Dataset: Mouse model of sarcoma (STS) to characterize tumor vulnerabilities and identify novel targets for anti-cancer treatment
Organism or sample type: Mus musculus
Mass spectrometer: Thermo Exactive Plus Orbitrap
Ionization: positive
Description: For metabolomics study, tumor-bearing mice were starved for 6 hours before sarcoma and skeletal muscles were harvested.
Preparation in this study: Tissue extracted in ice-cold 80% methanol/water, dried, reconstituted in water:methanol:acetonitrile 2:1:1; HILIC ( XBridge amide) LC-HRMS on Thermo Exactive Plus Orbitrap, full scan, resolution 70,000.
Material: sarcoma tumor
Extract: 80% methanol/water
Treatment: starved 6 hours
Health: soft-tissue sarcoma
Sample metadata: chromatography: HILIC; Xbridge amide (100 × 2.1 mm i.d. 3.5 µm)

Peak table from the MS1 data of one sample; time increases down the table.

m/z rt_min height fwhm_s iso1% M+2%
110.072 10.02 2.1e5 78 6 -
123.055 10.05 4.5e5 26 - -
121.017 10.05 2.9e4 49 - -
258.663 10.10 4.7e4 14 33 -
137.030 10.20 2.4e4 37 - -
323.135 10.23 9.1e4 9 - -
339.109 10.23 7.2e4 9 - -
118.035 10.23 5.0e4 39 15 17
162.043 10.23 3.8e4 59 - -
134.997 10.26 1.3e5 34 - -
179.040 10.28 3.9e4 52 - -
214.647 10.33 8.6e4 12 21 -
243.158 10.36 5.7e4 10 21 -
118.082 10.36 2.4e4 70 - -
179.119 10.38 3.3e4 15 - -
268.164 10.41 1.5e5 12 12 -
260.197 10.41 8.7e4 20 12 -
284.138 10.41 8.0e4 12 - -
70.065 10.41 2.7e4 10 - -
123.594 10.43 3.3e5 15 - -
229.155 10.43 2.0e5 16 11 -
247.179 10.43 8.4e4 16 - -
179.135 10.43 4.8e4 9 - -
124.096 10.43 4.4e4 13 - -
117.102 10.43 3.1e4 19 - -
204.148 10.43 2.7e4 20 - -
379.232 10.43 2.2e4 12 - -
152.071 10.46 3.6e4 13 - -
183.150 10.46 2.4e4 14 - -
228.171 10.48 9.8e4 13 13 -
415.135 10.48 7.2e4 16 22 -
246.171 10.48 6.4e4 20 - -
147.613 10.48 4.2e4 12 - -
89.311 10.48 2.2e4 12 - -
218.150 10.50 9.4e4 17 - -
340.224 10.50 6.4e4 13 19 -
170.123 10.50 5.8e4 12 21 -
151.126 10.55 2.3e4 13 - -
144.102 10.58 3.6e5 11 9 -
255.146 10.58 3.4e5 9 10 -
